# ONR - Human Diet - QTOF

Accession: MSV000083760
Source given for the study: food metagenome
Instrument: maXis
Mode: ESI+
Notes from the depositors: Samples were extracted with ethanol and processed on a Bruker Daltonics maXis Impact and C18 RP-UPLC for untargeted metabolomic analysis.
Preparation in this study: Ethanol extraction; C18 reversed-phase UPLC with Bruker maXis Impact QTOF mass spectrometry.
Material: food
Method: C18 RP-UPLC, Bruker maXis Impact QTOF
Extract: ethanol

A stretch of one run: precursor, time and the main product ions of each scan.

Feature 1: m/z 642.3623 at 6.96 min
{"mass": [339.2890, 286.9895, 340.2927, 220.0351, 188.0920, 341.2942, 286.0677],
 "i": [100, 34, 24, 14, 6, 4, 4]}

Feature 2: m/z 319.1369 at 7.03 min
{"mass": [136.9310, 154.9419, 316.9948, 192.9568, 210.9673, 190.9644, 172.9522, 228.9818, 118.9185, 219.0179, 237.0291, 255.0363, 174.9457, 298.9835, 246.9917, 69.0692, 140.9848, 212.9793, 109.0275, 124.9897],
 "i": [100, 56, 39, 37, 28, 16, 15, 14, 10, 8, 8, 7, 7, 7, 6, 5, 5, 5, 5, 4]}

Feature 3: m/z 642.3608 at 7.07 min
{"mass": [339.2894, 463.2204, 558.3192, 286.9890, 188.0922, 540.3071, 340.2907, 559.3200, 140.0691, 220.0397, 541.3087, 294.0740, 152.0694, 122.0578, 464.2238, 624.3546, 588.3373, 104.1077, 134.0592, 606.3377],
 "i": [100, 44, 35, 34, 33, 19, 19, 14, 12, 11, 10, 9, 8, 8, 7, 5, 5, 4, 4, 4]}

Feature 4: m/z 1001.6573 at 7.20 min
{"mass": [184.0731, 522.3555, 524.2734, 523.3576, 525.2751, 185.0765, 524.3635],
 "i": [100, 70, 29, 18, 7, 6, 5]}

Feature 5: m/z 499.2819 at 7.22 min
{"mass": [459.2480, 339.2892, 184.0732, 460.2526, 441.2359, 195.0026, 120.9663, 104.1058, 340.2919, 475.2144, 145.9984, 379.2814],
 "i": [100, 45, 35, 21, 16, 16, 11, 10, 8, 7, 7, 7]}

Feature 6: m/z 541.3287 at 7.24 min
{"mass": [485.2640, 104.1069, 339.2900, 146.9815, 486.2672, 86.0966, 504.3461],
 "i": [100, 37, 18, 18, 17, 5, 5]}

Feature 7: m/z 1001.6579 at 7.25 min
{"mass": [522.3554, 523.3581, 184.0728, 104.1067, 544.3408, 524.3603, 504.3439],
 "i": [100, 30, 19, 13, 6, 5, 5]}

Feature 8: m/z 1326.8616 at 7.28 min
{"mass": [544.3370, 104.1070, 545.3406, 485.2664, 522.3588, 1065.6779, 546.3411, 603.3361, 105.1111, 486.2752, 523.3582, 536.3743, 184.0726],
 "i": [100, 70, 26, 24, 15, 10, 8, 6, 6, 6, 5, 4, 4]}

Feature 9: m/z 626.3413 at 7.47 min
{"mass": [623.0320, 624.0333, 467.2982, 623.3168, 449.2890, 541.0102, 283.0185, 341.3071, 443.2549, 624.3205, 203.0533, 265.0083, 478.9941],
 "i": [100, 25, 19, 13, 13, 10, 8, 7, 7, 6, 5, 4, 4]}

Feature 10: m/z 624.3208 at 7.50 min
{"mass": [622.0286, 540.0061, 477.9893],
 "i": [100, 11, 4]}

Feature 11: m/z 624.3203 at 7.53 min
{"mass": [622.0289, 540.0063, 477.9895],
 "i": [100, 11, 4]}

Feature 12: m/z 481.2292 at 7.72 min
{"mass": [463.2210, 481.2294, 124.9373, 464.2232, 341.3056, 142.9489, 308.2995, 339.2831, 184.0704, 479.2815, 338.2387, 154.9456],
 "i": [100, 51, 30, 24, 11, 9, 6, 5, 5, 4, 4, 4]}

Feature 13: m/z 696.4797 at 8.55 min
{"mass": [184.0735, 597.4828, 575.5062, 664.4622, 185.0765, 598.4991, 576.5064, 665.4561, 601.5179],
 "i": [100, 25, 15, 11, 11, 7, 7, 6, 6]}

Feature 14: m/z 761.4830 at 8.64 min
{"mass": [761.4838, 184.0729, 185.0775, 758.5652, 457.2281, 759.5662],
 "i": [100, 100, 9, 8, 6, 5]}

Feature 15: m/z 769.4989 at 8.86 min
{"mass": [195.0022, 184.0736, 769.4984, 575.5049, 597.4892, 576.5061, 598.4904, 615.4908, 673.4971, 149.1325, 146.9825, 335.2585, 196.0063],
 "i": [100, 94, 27, 15, 10, 9, 7, 5, 5, 4, 4, 4, 4]}

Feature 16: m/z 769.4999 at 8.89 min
{"mass": [195.0021, 184.0724, 769.4985, 597.4841, 575.5016, 576.5148, 176.9922, 196.0039, 585.4152],
 "i": [100, 88, 18, 13, 10, 9, 5, 5, 4]}

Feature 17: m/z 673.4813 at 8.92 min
{"mass": [575.5018, 576.5069, 155.0098, 239.2398, 577.5105, 263.2362, 184.0745, 313.2733, 109.1007, 140.0676, 95.0871, 85.0996, 123.1179, 338.2750, 119.0836, 223.0925],
 "i": [100, 51, 12, 11, 11, 10, 10, 10, 10, 7, 7, 6, 6, 6, 5, 5]}

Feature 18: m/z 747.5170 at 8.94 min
{"mass": [575.5043, 184.0729, 576.5073, 577.5132, 337.2758, 313.2750, 239.2354, 263.2365, 569.4573, 109.1014, 123.1186, 603.5324, 547.4796, 237.2228],
 "i": [100, 60, 41, 17, 13, 11, 10, 9, 7, 6, 6, 5, 5, 4]}

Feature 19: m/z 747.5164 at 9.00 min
{"mass": [575.5043, 576.5063, 184.0731, 577.5056, 239.2359, 95.0846, 279.2300, 569.4532, 313.2709, 693.4363, 603.5438, 609.5158, 263.2393, 547.4640],
 "i": [100, 47, 37, 12, 8, 7, 6, 6, 6, 5, 5, 5, 4, 4]}

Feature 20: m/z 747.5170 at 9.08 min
{"mass": [575.5043, 184.0729, 576.5062, 577.5106, 313.2722, 123.1168, 569.4569, 146.9807, 239.2342, 263.2365, 161.1314],
 "i": [100, 58, 36, 11, 8, 7, 7, 6, 6, 5, 4]}

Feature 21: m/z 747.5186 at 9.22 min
{"mass": [575.5042, 184.0718, 576.5071, 577.5065, 263.2366, 689.4944, 146.9805, 313.2694, 185.0772, 690.4995, 239.2375, 337.2715, 693.4509, 603.5372, 605.4890],
 "i": [100, 54, 46, 13, 10, 10, 8, 7, 6, 5, 5, 5, 5, 5, 4]}

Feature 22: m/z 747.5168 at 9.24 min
{"mass": [575.5034, 184.0728, 576.5085, 313.2726, 239.2382, 603.5340, 689.5069, 95.0845, 577.5118, 263.2367, 337.2737, 146.9825, 109.1015, 569.4582, 693.4531, 690.4968, 185.0739],
 "i": [100, 58, 46, 11, 10, 10, 10, 9, 9, 6, 6, 6, 5, 5, 5, 5, 4]}

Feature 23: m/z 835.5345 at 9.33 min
{"mass": [575.5045, 576.5071, 184.0743, 577.5139, 652.5945, 655.4924, 781.4921, 657.5081, 578.5197, 776.5877, 239.2366, 313.2735, 653.5992, 95.0862],
 "i": [100, 39, 31, 22, 9, 7, 7, 7, 6, 6, 6, 4, 4, 4]}

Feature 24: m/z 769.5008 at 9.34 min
{"mass": [195.0031, 184.0735, 769.4995, 575.5024, 597.4865, 631.4919, 576.5045],
 "i": [100, 66, 18, 11, 10, 6, 5]}

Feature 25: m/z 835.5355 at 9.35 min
{"mass": [575.5042, 184.0728, 576.5065, 577.5167, 185.0760, 655.4940, 776.5898, 578.5214, 652.6036, 573.4943, 313.2770, 657.4977, 239.2351, 123.1184, 781.5206, 283.0168, 777.5920, 86.0968, 779.4750],
 "i": [100, 83, 45, 21, 16, 11, 11, 9, 9, 8, 7, 6, 6, 5, 5, 5, 4, 4, 4]}

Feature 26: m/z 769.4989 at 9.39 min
{"mass": [195.0027, 184.0737, 769.4997, 575.5015, 576.5110, 631.4984, 597.4880, 196.0080, 337.2701],
 "i": [100, 62, 21, 15, 8, 8, 8, 5, 4]}

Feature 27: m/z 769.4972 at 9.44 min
{"mass": [195.0029, 184.0733, 769.5006, 575.5038, 631.4952, 576.5109, 597.4870, 598.4920, 196.0053],
 "i": [100, 41, 19, 16, 9, 8, 5, 5, 5]}

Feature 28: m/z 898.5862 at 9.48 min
{"mass": [898.5891, 283.0189, 184.0744, 842.5778, 761.4913, 585.4159, 842.5143, 896.5687, 879.5088, 339.2903, 895.5437],
 "i": [100, 5, 4, 2, 2, 2, 2, 2, 2, 2, 2]}

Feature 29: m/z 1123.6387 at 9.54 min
{"mass": [1123.6387, 843.3996, 845.4145, 846.4217, 337.2740, 844.4026, 805.5500],
 "i": [100, 3, 2, 1, 1, 1, 1]}

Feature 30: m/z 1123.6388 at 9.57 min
{"mass": [1123.6398, 804.5607, 805.5560, 146.9815, 692.5183],
 "i": [100, 9, 9, 6, 4]}

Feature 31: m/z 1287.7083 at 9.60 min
{"mass": [1287.7078, 1007.4824, 804.5392, 621.4846, 618.5156, 805.5599, 659.5120, 782.5519],
 "i": [100, 2, 2, 2, 1, 1, 1, 1]}

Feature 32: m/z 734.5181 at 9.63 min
{"mass": [734.5179, 184.0735, 306.2798, 304.2633, 599.4241, 480.2952, 185.0749, 573.4885, 732.5041, 731.5267, 554.4559, 597.4842],
 "i": [100, 12, 2, 2, 1, 1, 1, 1, 1, 1, 1, 1]}

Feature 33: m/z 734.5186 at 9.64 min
{"mass": [734.5187, 184.0733, 306.2798, 552.4984, 304.2641, 599.4257, 573.4860, 575.5083, 731.5155, 480.2950, 337.2756, 590.4866, 553.5010, 339.2945, 732.5032, 570.5000, 599.5037, 186.0764, 185.0769],
 "i": [100, 15, 5, 3, 2, 2, 2, 1, 1, 1, 1, 1, 1, 1, 1, 1, 1, 1, 1]}

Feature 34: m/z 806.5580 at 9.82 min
{"mass": [146.9814, 804.5511, 621.4855, 745.4786, 184.0732, 622.4890, 599.5024, 746.4816, 806.5629, 86.0968, 600.5076, 185.0761, 623.4913, 747.4855, 465.2424, 186.0800, 263.2379, 625.5192, 147.9859, 749.5073],
 "i": [100, 90, 89, 55, 44, 34, 33, 26, 14, 11, 10, 8, 7, 7, 6, 5, 5, 4, 4, 4]}

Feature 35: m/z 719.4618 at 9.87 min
{"mass": [184.0732, 621.4869, 575.5054, 599.5046, 306.2789, 622.4885, 536.5029, 719.4633, 576.5040, 600.5073, 120.9651, 537.5076, 554.5170, 623.4903, 263.2375, 280.2624, 262.2562, 717.4473, 185.0772, 457.2325, 601.5159, 282.2786, 307.2894, 298.2736, 717.5311, 619.4688, 121.1001, 95.0871, 555.5178, 316.2852, 133.1000, 439.2206],
 "i": [100, 47, 35, 29, 28, 27, 27, 25, 15, 14, 13, 11, 10, 9, 8, 8, 7, 7, 7, 7, 6, 5, 5, 5, 5, 5, 5, 4, 4, 4, 4, 4]}

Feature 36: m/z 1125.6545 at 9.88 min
{"mass": [1125.6553, 845.4150, 337.2755, 846.4206],
 "i": [100, 3, 1, 1]}

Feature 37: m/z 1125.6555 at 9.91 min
{"mass": [1125.6547, 845.4185, 600.5081, 337.2744, 846.4073, 338.2823, 599.4975],
 "i": [100, 3, 1, 1, 1, 1, 1]}

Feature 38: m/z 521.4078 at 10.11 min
{"mass": [521.4079, 160.0748, 184.0724, 193.0822, 298.3344, 519.3123, 221.1130, 295.1570, 237.1083, 251.0956],
 "i": [100, 11, 11, 2, 2, 2, 2, 2, 2, 2]}

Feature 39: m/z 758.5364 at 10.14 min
{"mass": [184.0732, 457.2323, 617.5142, 458.2355, 337.2736, 426.2380, 618.5179, 185.0759],
 "i": [100, 46, 11, 7, 6, 6, 6, 5]}

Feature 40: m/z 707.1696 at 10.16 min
{"mass": [707.1688, 705.5259, 673.5035, 357.0706, 674.5085, 184.0718, 367.2460, 355.0686, 356.0718, 361.0285, 704.5023, 287.0057, 225.0536, 358.0636, 223.0644, 373.0962, 424.2767, 339.2907, 359.0224, 371.1006, 267.9998, 703.5087, 360.0333, 429.0920, 609.5010, 423.2704, 285.0236, 301.0626, 431.0977, 209.0790, 185.0714, 237.1086, 362.0298, 343.0103, 299.0615, 342.0191],
 "i": [100, 22, 9, 5, 5, 4, 3, 3, 3, 2, 2, 2, 2, 2, 2, 2, 2, 2, 1, 1, 1, 1, 1, 1, 1, 1, 1, 1, 1, 1, 1, 1, 1, 1, 1, 1]}
